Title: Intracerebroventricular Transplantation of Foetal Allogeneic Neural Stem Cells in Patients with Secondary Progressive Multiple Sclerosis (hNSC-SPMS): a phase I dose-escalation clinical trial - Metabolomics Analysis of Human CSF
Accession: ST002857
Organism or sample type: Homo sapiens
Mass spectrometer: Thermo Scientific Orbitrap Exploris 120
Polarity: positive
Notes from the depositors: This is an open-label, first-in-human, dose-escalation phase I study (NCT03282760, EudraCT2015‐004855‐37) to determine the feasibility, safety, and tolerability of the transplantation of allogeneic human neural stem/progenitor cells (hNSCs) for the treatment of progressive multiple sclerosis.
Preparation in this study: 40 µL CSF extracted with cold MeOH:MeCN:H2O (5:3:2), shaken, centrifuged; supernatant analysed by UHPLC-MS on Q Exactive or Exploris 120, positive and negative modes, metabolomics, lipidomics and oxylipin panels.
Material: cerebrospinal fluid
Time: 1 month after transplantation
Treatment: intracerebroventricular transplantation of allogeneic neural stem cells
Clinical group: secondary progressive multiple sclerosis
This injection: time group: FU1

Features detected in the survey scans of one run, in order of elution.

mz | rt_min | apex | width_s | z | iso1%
706.2092 | 2.61 | 6.5e4 | 5 | - | -
490.8699 | 2.61 | 6.5e4 | 1 | - | -
141.9586 | 2.61 | 5.6e4 | 3 | - | -
730.2455 | 2.61 | 5.5e4 | 4 | 1 | 68
510.1857 | 2.61 | 4.2e4 | 2 | - | -
545.0796 | 2.62 | 3.7e5 | 1 | 1 | 32
147.9837 | 2.62 | 1.6e5 | 5 | - | -
540.1240 | 2.62 | 1.2e5 | 1 | - | -
311.2194 | 2.62 | 1.2e5 | 1 | - | -
644.4947 | 2.62 | 1.1e5 | 2 | - | -
105.9537 | 2.62 | 6.8e4 | 5 | - | -
82.0482 | 2.62 | 6.0e4 | 4 | - | -
523.0976 | 2.62 | 4.7e4 | 1 | - | -
875.1589 | 2.62 | 4.2e4 | 2 | 1 | 73
113.0711 | 2.62 | 4.9e5 | 1 | - | -
124.0870 | 2.62 | 4.8e5 | 1 | - | -
83.0605 | 2.62 | 3.8e5 | 1 | - | -
679.4185 | 2.62 | 3.5e5 | 1 | 1 | 42
87.0918 | 2.62 | 1.8e5 | 1 | - | -
123.9645 | 2.62 | 1.7e5 | 5 | - | -
101.0711 | 2.62 | 1.2e5 | 1 | - | -
674.4625 | 2.62 | 9.3e4 | 1 | - | -
95.0604 | 2.62 | 7.5e4 | 1 | - | -
724.1440 | 2.62 | 6.9e4 | 2 | - | -
199.1693 | 2.62 | 6.1e4 | 1 | - | -
879.1683 | 2.62 | 5.9e4 | 3 | - | -
125.0711 | 2.62 | 5.2e4 | 1 | - | -
711.1282 | 2.63 | 5.0e5 | 1 | 1 | 57
657.1118 | 2.63 | 2.0e5 | 1 | 1 | 49
658.2057 | 2.63 | 1.7e5 | 1 | - | -
447.1005 | 2.63 | 1.7e5 | 2 | - | -
521.1183 | 2.63 | 1.3e5 | 2 | 1 | 37
556.1557 | 2.63 | 9.7e4 | 2 | - | -
790.2485 | 2.63 | 9.1e4 | 2 | - | -
225.0429 | 2.63 | 7.6e4 | 1 | - | -
745.1541 | 2.63 | 4.9e4 | 2 | - | -
645.0934 | 2.63 | 4.9e4 | 2 | - | -
355.0700 | 2.63 | 5.0e5 | 2 | - | -
613.1480 | 2.63 | 4.0e5 | 1 | 1 | 46
121.9663 | 2.63 | 2.8e5 | 6 | - | -
373.0805 | 2.63 | 1.7e5 | 1 | - | -
649.4504 | 2.63 | 1.7e5 | 2 | 1 | 43
651.1039 | 2.63 | 1.5e5 | 1 | 1 | 47
706.1726 | 2.63 | 9.9e4 | 2 | - | -
873.1599 | 2.63 | 8.0e4 | 2 | 1 | 66
629.0990 | 2.63 | 6.4e4 | 3 | 1 | 57
660.2034 | 2.63 | 6.4e4 | 1 | - | -
572.1505 | 2.63 | 5.9e4 | 2 | - | -
577.1054 | 2.63 | 5.5e4 | 2 | 1 | 55
645.4983 | 2.63 | 5.1e4 | 2 | - | -
110.5217 | 2.63 | 4.8e4 | 2 | - | -
573.1498 | 2.63 | 4.6e4 | 1 | - | -
852.2308 | 2.64 | 6.0e5 | 3 | 1 | 66
600.4685 | 2.64 | 2.3e5 | 2 | 1 | 31
154.9902 | 2.64 | 9.2e4 | 5 | - | -
284.3312 | 2.64 | 4.7e4 | 6 | - | -
605.4241 | 2.64 | 4.2e5 | 2 | 1 | 35
556.4421 | 2.64 | 3.3e5 | 2 | - | -
637.1094 | 2.64 | 3.2e5 | 1 | 1 | 56
423.3083 | 2.64 | 2.2e5 | 1 | 1 | 23
682.3637 | 2.64 | 1.9e5 | 1 | 1 | 43
632.1539 | 2.64 | 1.6e5 | 1 | - | -
881.1670 | 2.64 | 4.6e4 | 3 | - | -
649.3420 | 2.64 | 4.2e4 | 3 | - | -
599.0878 | 2.64 | 4.0e4 | 2 | - | -
561.3976 | 2.65 | 6.6e5 | 2 | 1 | 33
727.2754 | 2.65 | 5.7e5 | 1 | 1 | 41
700.3143 | 2.65 | 4.7e5 | 1 | 1 | 42
713.1072 | 2.65 | 2.3e5 | 2 | 1 | 58
795.2628 | 2.65 | 1.7e5 | 1 | 1 | 36
554.1763 | 2.65 | 1.5e5 | 11 | 1 | 43
863.2502 | 2.65 | 1.2e5 | 1 | 1 | 52
931.2361 | 2.65 | 6.2e4 | 1 | - | -
710.3946 | 2.65 | 5.7e4 | 1 | - | -
680.3479 | 2.65 | 5.5e4 | 1 | - | -
696.3432 | 2.65 | 4.0e4 | 1 | - | -
778.2118 | 2.65 | 5.4e4 | 1 | 1 | 60
783.1671 | 2.66 | 3.1e5 | 2 | 1 | 62
557.4456 | 2.66 | 1.1e5 | 2 | - | -
656.2268 | 2.66 | 8.7e4 | 1 | 1 | 43
611.1684 | 2.66 | 5.9e4 | 1 | - | -
512.4160 | 2.66 | 4.8e5 | 2 | 1 | 31
649.1246 | 2.66 | 1.8e5 | 2 | 1 | 53
593.1583 | 2.66 | 7.5e4 | 2 | 1 | 51
538.1816 | 2.66 | 6.3e4 | 2 | 1 | 47
701.1379 | 2.66 | 4.9e4 | 1 | - | -
110.5218 | 2.66 | 4.6e4 | 1 | - | -
657.1119 | 2.66 | 3.1e5 | 1 | 1 | 60
651.1040 | 2.66 | 3.0e5 | 1 | 1 | 51
658.2057 | 2.66 | 2.1e5 | 1 | 1 | 45
158.0964 | 2.66 | 8.7e4 | 11 | - | -
725.0989 | 2.66 | 7.1e4 | 1 | - | -
109.0225 | 2.66 | 4.6e4 | 4 | - | -
80.0495 | 2.67 | 6.7e5 | 12 | - | -
404.2360 | 2.67 | 1.1e5 | 12 | 1 | 14
723.1435 | 2.67 | 1.1e5 | 2 | - | -
114.0664 | 2.67 | 4.6e4 | 6 | - | -
543.1367 | 2.67 | 3.9e4 | 2 | - | -
435.2025 | 2.67 | 6.9e4 | 1 | - | -
928.2483 | 2.67 | 5.0e4 | 2 | - | -
531.2745 | 2.68 | 7.1e5 | 1 | 1 | 38
468.3897 | 2.68 | 4.9e5 | 2 | 1 | 24
576.3324 | 2.68 | 4.6e5 | 1 | 1 | 45
380.3371 | 2.68 | 2.1e5 | 2 | 1 | 22
708.1518 | 2.68 | 1.7e5 | 1 | - | -
174.1277 | 2.68 | 1.4e5 | 12 | 1 | 16
604.3635 | 2.68 | 7.9e4 | 1 | - | -
574.3168 | 2.68 | 7.8e4 | 1 | - | -
391.1763 | 2.68 | 7.3e4 | 1 | - | -
769.1351 | 2.68 | 5.3e4 | 6 | - | -
927.2501 | 2.68 | 5.3e4 | 5 | - | -
828.8100 | 2.68 | 3.9e4 | 12 | - | -
545.0796 | 2.68 | 6.0e5 | 1 | 1 | 43
427.3031 | 2.68 | 4.9e5 | 1 | 1 | 25
713.1073 | 2.68 | 4.7e5 | 1 | 1 | 68
424.3634 | 2.68 | 2.7e5 | 2 | 1 | 24
690.1412 | 2.68 | 2.0e5 | 1 | 1 | 55
655.1042 | 2.68 | 1.7e5 | 1 | 1 | 54
569.2304 | 2.68 | 1.7e5 | 1 | 1 | 34
540.1242 | 2.68 | 9.4e4 | 1 | - | -
768.1370 | 2.68 | 5.7e4 | 6 | - | -
341.2663 | 2.69 | 6.4e5 | 3 | - | -
621.0776 | 2.69 | 2.0e5 | 2 | 1 | 49
695.0968 | 2.69 | 1.6e5 | 1 | 1 | 52
785.0660 | 2.69 | 1.5e5 | 1 | 1 | 62
717.0788 | 2.69 | 1.4e5 | 1 | 1 | 62
213.1418 | 2.69 | 1.0e5 | 5 | - | -
229.1410 | 2.69 | 5.1e4 | 13 | - | -
135.0029 | 2.69 | 3.6e5 | 2 | - | -
322.0778 | 2.69 | 2.7e5 | 2 | - | -
773.0739 | 2.69 | 2.4e5 | 1 | 1 | 61
561.1110 | 2.69 | 2.0e5 | 2 | 1 | 48
691.3142 | 2.69 | 1.4e5 | 1 | - | -
338.1266 | 2.69 | 9.9e4 | 2 | - | -
171.9430 | 2.69 | 7.2e4 | 1 | - | -
935.1653 | 2.69 | 7.1e4 | 2 | 1 | 54
80.9479 | 2.69 | 6.3e4 | 3 | - | -
264.0902 | 2.69 | 6.2e4 | 3 | - | -
171.1492 | 2.69 | 6.0e4 | 12 | - | -
363.3106 | 2.69 | 5.4e4 | 2 | - | -
768.1172 | 2.69 | 5.3e4 | 1 | - | -
697.0759 | 2.69 | 5.0e4 | 1 | - | -
313.1138 | 2.70 | 6.7e5 | 2 | - | -
336.1298 | 2.70 | 6.4e5 | 2 | - | -
427.2456 | 2.70 | 4.4e5 | 1 | 1 | 26
113.0711 | 2.70 | 3.2e5 | 2 | - | -
281.0511 | 2.70 | 2.7e5 | 2 | - | -
316.0919 | 2.70 | 1.7e5 | 2 | - | -
314.1126 | 2.70 | 1.3e5 | 2 | - | -
337.1289 | 2.70 | 1.0e5 | 2 | - | -
335.0958 | 2.70 | 6.0e4 | 1 | - | -
282.0507 | 2.70 | 5.6e4 | 2 | - | -
115.0731 | 2.70 | 5.3e4 | 2 | - | -
465.2801 | 2.70 | 5.0e4 | 1 | - | -
323.0766 | 2.70 | 4.9e4 | 1 | - | -
283.0479 | 2.70 | 4.2e4 | 2 | - | -
499.1283 | 2.70 | 1.5e5 | 1 | - | -
397.2925 | 2.70 | 1.5e5 | 1 | - | -
300.0609 | 2.70 | 1.3e5 | 2 | - | -
906.8261 | 2.70 | 9.4e4 | 4 | - | -
760.8224 | 2.70 | 6.4e4 | 12 | - | -
338.1091 | 2.70 | 6.3e4 | 2 | - | -
789.1184 | 2.70 | 3.9e4 | 4 | 1 | 66
767.1362 | 2.70 | 1.0e5 | 6 | - | -
633.1155 | 2.70 | 5.3e4 | 3 | 1 | 49
393.1513 | 2.70 | 4.2e4 | 2 | - | -
931.2046 | 2.71 | 3.6e5 | 4 | 1 | 86
570.1712 | 2.71 | 3.6e5 | 1 | 1 | 49
835.1238 | 2.71 | 1.8e5 | 4 | 1 | 74
521.1184 | 2.71 | 1.4e5 | 1 | 1 | 32
523.0977 | 2.71 | 6.1e4 | 2 | - | -
329.1596 | 2.71 | 5.7e4 | 12 | - | -
926.2486 | 2.71 | 4.9e4 | 2 | - | -
124.0871 | 2.71 | 2.6e5 | 1 | - | -
83.0605 | 2.71 | 2.0e5 | 1 | - | -
505.0872 | 2.71 | 1.9e5 | 2 | 1 | 32
87.0918 | 2.71 | 1.1e5 | 1 | - | -
355.2820 | 2.71 | 7.9e4 | 5 | 1 | 30
304.2999 | 2.71 | 5.6e4 | 11 | - | -
598.2027 | 2.71 | 5.1e4 | 2 | - | -
613.1479 | 2.71 | 4.4e4 | 1 | - | -
597.2019 | 2.72 | 6.7e4 | 2 | - | -
340.3575 | 2.72 | 5.3e4 | 5 | - | -
655.1043 | 2.72 | 2.5e5 | 1 | 1 | 43
918.1535 | 2.72 | 2.4e5 | 5 | - | -
912.1978 | 2.72 | 2.0e5 | 4 | 1 | 77
403.1275 | 2.72 | 2.0e5 | 1 | - | -
430.3221 | 2.72 | 1.5e5 | 1 | - | -
785.0659 | 2.72 | 1.1e5 | 1 | 1 | 61
717.0787 | 2.72 | 1.0e5 | 1 | 1 | 57
420.1541 | 2.72 | 9.8e4 | 1 | - | -
697.0942 | 2.72 | 5.9e4 | 2 | - | -
692.1383 | 2.72 | 5.1e4 | 1 | - | -
673.1148 | 2.72 | 5.0e4 | 1 | - | -
764.1787 | 2.72 | 4.0e4 | 5 | - | -
690.1412 | 2.73 | 1.3e5 | 1 | - | -
762.1809 | 2.73 | 9.3e4 | 4 | - | -
745.1546 | 2.73 | 9.0e4 | 4 | 1 | 65
141.1023 | 2.73 | 5.5e4 | 5 | - | -
513.1442 | 2.73 | 3.9e4 | 1 | - | -
380.3370 | 2.73 | 1.0e5 | 2 | - | -
429.2612 | 2.73 | 8.3e4 | 2 | - | -
603.1583 | 2.74 | 4.9e4 | 1 | - | -
109.5218 | 2.74 | 3.9e4 | 11 | - | -
917.1530 | 2.74 | 3.1e5 | 5 | - | -
919.1518 | 2.74 | 1.9e5 | 5 | 1 | 53
397.2925 | 2.74 | 1.4e5 | 1 | 1 | 21
336.3109 | 2.75 | 1.4e5 | 1 | - | -
495.2906 | 2.75 | 1.3e5 | 1 | 1 | 21
319.2843 | 2.75 | 7.4e4 | 2 | - | -
387.3105 | 2.75 | 1.1e5 | 1 | - | -
676.8647 | 2.75 | 9.1e4 | 12 | - | -
217.1047 | 2.75 | 7.4e4 | 14 | - | -
422.3477 | 2.75 | 5.8e4 | 1 | - | -
112.1123 | 2.75 | 3.9e4 | 8 | - | -
247.1666 | 2.75 | 3.6e5 | 12 | - | -
723.1437 | 2.75 | 9.0e4 | 3 | 1 | 61
507.0946 | 2.75 | 8.3e4 | 4 | - | -
376.3187 | 2.76 | 2.1e5 | 1 | 1 | 19
336.3262 | 2.76 | 6.8e4 | 2 | - | -
707.4921 | 2.76 | 5.1e4 | 3 | - | -
598.8484 | 2.76 | 4.0e4 | 12 | - | -
785.1468 | 2.76 | 3.3e5 | 2 | 1 | 69
658.5105 | 2.76 | 6.8e4 | 2 | - | -
649.1454 | 2.76 | 3.9e4 | 1 | - | -
663.4660 | 2.77 | 1.3e5 | 3 | 1 | 37
780.1911 | 2.77 | 6.3e4 | 2 | - | -
616.1223 | 2.77 | 4.3e4 | 2 | 1 | 53
744.8524 | 2.77 | 1.0e5 | 8 | - | -
689.0653 | 2.77 | 6.3e4 | 1 | - | -
619.4397 | 2.78 | 3.1e5 | 3 | 1 | 32
427.2456 | 2.78 | 2.5e5 | 1 | 1 | 30
770.8513 | 2.78 | 2.5e5 | 13 | - | -
614.4842 | 2.78 | 1.6e5 | 1 | 1 | 39
873.1591 | 2.78 | 8.7e4 | 2 | 1 | 69
170.0964 | 2.78 | 8.6e4 | 12 | - | -
248.1699 | 2.78 | 4.9e4 | 11 | - | -
776.2328 | 2.78 | 4.8e4 | 5 | - | -
447.1847 | 2.78 | 1.7e5 | 1 | - | -
852.2303 | 2.79 | 4.4e5 | 2 | 1 | 82
840.1581 | 2.79 | 2.1e5 | 2 | 1 | 70
570.4579 | 2.79 | 1.6e5 | 1 | 1 | 33
561.1111 | 2.79 | 1.4e5 | 1 | 1 | 35
850.2512 | 2.79 | 1.1e5 | 2 | 1 | 58
845.1134 | 2.79 | 5.9e5 | 2 | 1 | 66
629.0985 | 2.79 | 3.6e5 | 1 | 1 | 40
540.1243 | 2.79 | 3.4e5 | 1 | 1 | 39
565.0822 | 2.79 | 2.9e5 | 1 | 1 | 39
583.0930 | 2.79 | 1.7e5 | 1 | 1 | 37
651.0805 | 2.79 | 8.1e4 | 1 | 1 | 45
799.1623 | 2.79 | 7.9e4 | 2 | 1 | 58
549.0729 | 2.79 | 6.3e4 | 1 | - | -
523.0975 | 2.79 | 2.7e5 | 1 | 1 | 32
469.3136 | 2.79 | 2.6e5 | 1 | 1 | 27
613.0672 | 2.79 | 1.8e5 | 1 | 1 | 46
577.4195 | 2.79 | 4.6e4 | 2 | - | -
913.1008 | 2.79 | 4.0e4 | 2 | - | -
124.0870 | 2.80 | 2.5e5 | 1 | - | -
83.0605 | 2.80 | 1.5e5 | 1 | - | -
697.0756 | 2.80 | 1.1e5 | 1 | 1 | 62
284.9101 | 2.80 | 9.6e4 | 2 | - | -
382.0444 | 2.80 | 8.3e4 | 2 | - | -
448.1170 | 2.80 | 8.3e4 | 2 | - | -
599.3744 | 2.80 | 6.5e4 | 1 | - | -
338.9652 | 2.80 | 6.4e4 | 2 | - | -
880.1682 | 2.80 | 5.7e4 | 2 | 1 | 77
378.9005 | 2.80 | 5.2e4 | 2 | - | -
782.5676 | 2.80 | 4.8e4 | 3 | 1 | 48
493.2026 | 2.80 | 4.3e4 | 2 | - | -
352.3211 | 2.80 | 4.0e4 | 2 | - | -
634.8764 | 2.80 | 6.3e5 | 2 | 1 | 11
114.0735 | 2.80 | 5.6e5 | 2 | 1 | 7
429.0887 | 2.80 | 5.5e5 | 2 | 1 | 29
401.0754 | 2.80 | 5.5e5 | 2 | 1 | 19
135.0029 | 2.80 | 5.1e5 | 2 | - | -
270.9777 | 2.80 | 5.1e5 | 2 | 1 | 4
415.0368 | 2.80 | 4.8e5 | 2 | 1 | 34
702.8640 | 2.80 | 4.7e5 | 23 | 1 | 12
391.0912 | 2.80 | 4.6e5 | 2 | 1 | 19
540.8897 | 2.80 | 3.7e5 | 13 | 1 | 8
473.1150 | 2.80 | 3.5e5 | 2 | 1 | 36
420.8851 | 2.80 | 3.5e5 | 2 | 1 | 8
352.8976 | 2.80 | 3.1e5 | 2 | - | -
218.9197 | 2.80 | 3.0e5 | 2 | - | -
472.9021 | 2.80 | 2.9e5 | 16 | - | -
467.1244 | 2.80 | 2.6e5 | 2 | 1 | 25
553.1004 | 2.80 | 2.3e5 | 5 | 1 | 31
447.0998 | 2.80 | 2.3e5 | 2 | 1 | 35
488.8727 | 2.80 | 2.1e5 | 9 | - | -
474.9400 | 2.80 | 1.7e5 | 2 | - | -
406.9526 | 2.80 | 1.6e5 | 2 | - | -
80.9479 | 2.80 | 1.6e5 | 2 | - | -
354.8947 | 2.80 | 1.5e5 | 2 | - | -
242.9255 | 2.80 | 1.5e5 | 2 | - | -
374.3031 | 2.80 | 1.4e5 | 2 | 1 | 24
359.0286 | 2.80 | 1.2e5 | 2 | 1 | 26
556.8601 | 2.80 | 1.2e5 | 8 | - | -
624.8477 | 2.80 | 9.2e4 | 12 | - | -
535.1706 | 2.80 | 9.0e4 | 1 | 1 | 51
542.9277 | 2.80 | 8.1e4 | 2 | - | -
243.9417 | 2.80 | 7.3e4 | 2 | - | -
171.9430 | 2.80 | 6.9e4 | 1 | - | -
414.1069 | 2.80 | 6.5e4 | 2 | - | -
503.1621 | 2.80 | 6.3e4 | 2 | - | -
162.9070 | 2.80 | 6.3e4 | 2 | - | -
879.1676 | 2.80 | 6.2e4 | 2 | - | -
326.8768 | 2.80 | 6.1e4 | 2 | - | -
610.9153 | 2.80 | 6.1e4 | 2 | - | -
120.9874 | 2.80 | 5.6e4 | 2 | - | -
373.0806 | 2.80 | 5.5e4 | 2 | - | -
446.8875 | 2.80 | 5.5e4 | 2 | - | -
147.0642 | 2.80 | 4.5e4 | 1 | - | -
132.0033 | 2.80 | 4.4e4 | 2 | - | -
504.1577 | 2.80 | 4.2e4 | 1 | - | -
477.1464 | 2.80 | 4.0e4 | 1 | - | -
678.9023 | 2.80 | 4.0e4 | 2 | - | -
73.0465 | 2.81 | 1.8e5 | 2 | - | -
105.0425 | 2.81 | 7.3e4 | 15 | - | -
256.9620 | 2.81 | 6.4e4 | 2 | - | -
132.9873 | 2.81 | 5.0e4 | 2 | - | -
788.6169 | 2.81 | 4.8e4 | 5 | 1 | 44
326.9668 | 2.81 | 4.6e4 | 1 | - | -
107.9670 | 2.81 | 4.4e4 | 2 | - | -
252.8764 | 2.81 | 3.9e4 | 3 | - | -
575.4133 | 2.81 | 5.8e5 | 3 | 1 | 35
785.0659 | 2.81 | 6.7e4 | 1 | - | -
82.9450 | 2.81 | 6.3e4 | 2 | - | -
383.2041 | 2.81 | 5.9e4 | 11 | - | -
300.0552 | 2.81 | 5.6e4 | 2 | 2 | 44
609.8806 | 2.81 | 4.0e4 | 15 | - | -
926.1739 | 2.81 | 3.9e4 | 2 | - | -
763.0839 | 2.82 | 3.5e5 | 1 | 1 | 63
717.0784 | 2.82 | 1.1e5 | 1 | 1 | 47
711.1283 | 2.82 | 9.9e4 | 2 | 1 | 63
482.4054 | 2.82 | 3.4e5 | 2 | 1 | 27
505.0870 | 2.82 | 1.3e5 | 2 | 1 | 47
570.4579 | 2.82 | 1.1e5 | 1 | - | -
69.0447 | 2.82 | 7.5e4 | 2 | - | -
702.2140 | 2.83 | 3.4e5 | 2 | 1 | 61
526.4316 | 2.83 | 2.4e5 | 2 | 1 | 28
919.1524 | 2.83 | 1.2e5 | 2 | - | -
636.1304 | 2.83 | 9.6e4 | 3 | - | -
225.0429 | 2.83 | 8.0e4 | 1 | - | -
695.0965 | 2.83 | 7.8e4 | 3 | 1 | 53
637.1273 | 2.83 | 7.1e4 | 2 | 1 | 42
709.1484 | 2.83 | 6.9e4 | 1 | 1 | 57
782.1887 | 2.83 | 5.6e4 | 2 | - | -
725.1436 | 2.83 | 4.4e4 | 2 | - | -
698.0767 | 2.83 | 4.1e4 | 1 | - | -
140.0683 | 2.83 | 3.6e5 | 4 | - | -
786.1473 | 2.83 | 2.6e5 | 2 | 1 | 77
713.1075 | 2.83 | 1.2e5 | 1 | 1 | 61
451.3398 | 2.83 | 9.4e4 | 1 | - | -
437.1936 | 2.83 | 8.8e4 | 2 | 1 | 33
174.0292 | 2.83 | 5.0e4 | 2 | - | -
136.0482 | 2.83 | 4.8e4 | 4 | - | -
353.2663 | 2.84 | 2.0e5 | 1 | 1 | 24
239.2369 | 2.84 | 1.5e5 | 2 | 1 | 20
841.0616 | 2.84 | 8.4e4 | 1 | 1 | 62
427.2455 | 2.84 | 7.3e4 | 2 | - | -
254.6452 | 2.84 | 6.5e4 | 2 | - | -
683.5435 | 2.84 | 5.1e4 | 1 | - | -
425.2875 | 2.84 | 5.0e5 | 2 | 1 | 26
234.1319 | 2.84 | 1.4e5 | 2 | 2 | 26
83.0605 | 2.84 | 7.5e4 | 1 | - | -
770.1162 | 2.84 | 6.8e4 | 2 | 1 | 39
872.8326 | 2.84 | 4.8e4 | 4 | - | -
358.2437 | 2.84 | 4.4e4 | 1 | - | -
420.3320 | 2.84 | 4.3e4 | 1 | - | -
575.1266 | 2.84 | 4.2e4 | 2 | - | -
785.1467 | 2.84 | 4.3e5 | 2 | - | -
635.1299 | 2.84 | 1.9e5 | 3 | - | -
817.1936 | 2.84 | 1.4e5 | 3 | 1 | 66
788.1448 | 2.84 | 1.0e5 | 2 | 1 | 47
768.1186 | 2.84 | 9.0e4 | 2 | - | -
769.1171 | 2.84 | 7.8e4 | 2 | - | -
833.0407 | 2.84 | 5.0e4 | 1 | - | -
852.2304 | 2.85 | 4.8e5 | 3 | 1 | 75
721.1854 | 2.85 | 2.7e5 | 2 | 1 | 62
438.3791 | 2.85 | 2.6e5 | 3 | - | -
727.1231 | 2.85 | 1.8e5 | 2 | 1 | 54
651.1255 | 2.85 | 1.5e5 | 1 | - | -
350.3265 | 2.85 | 1.2e5 | 1 | - | -
311.2558 | 2.85 | 7.8e4 | 1 | - | -
653.1232 | 2.85 | 4.8e4 | 1 | - | -
834.0411 | 2.85 | 4.7e4 | 1 | - | -
853.2518 | 2.85 | 3.3e5 | 2 | 1 | 35
338.3418 | 2.85 | 2.6e5 | 3 | 1 | 22
717.2302 | 2.85 | 1.1e5 | 1 | - | -
89.5068 | 2.85 | 1.1e5 | 1 | - | -
718.2272 | 2.85 | 8.7e4 | 1 | - | -
395.3561 | 2.85 | 7.8e4 | 2 | - | -
877.1890 | 2.86 | 1.2e5 | 1 | - | -
315.0930 | 2.87 | 3.3e5 | 2 | - | -
543.1014 | 2.87 | 5.4e5 | 2 | - | -
150.0444 | 2.87 | 1.6e5 | 1 | - | -
322.0779 | 2.88 | 4.7e5 | 2 | - | -
298.0820 | 2.88 | 4.4e5 | 2 | - | -
447.1170 | 2.88 | 3.1e5 | 4 | - | -
608.8771 | 2.88 | 3.1e5 | 16 | - | -
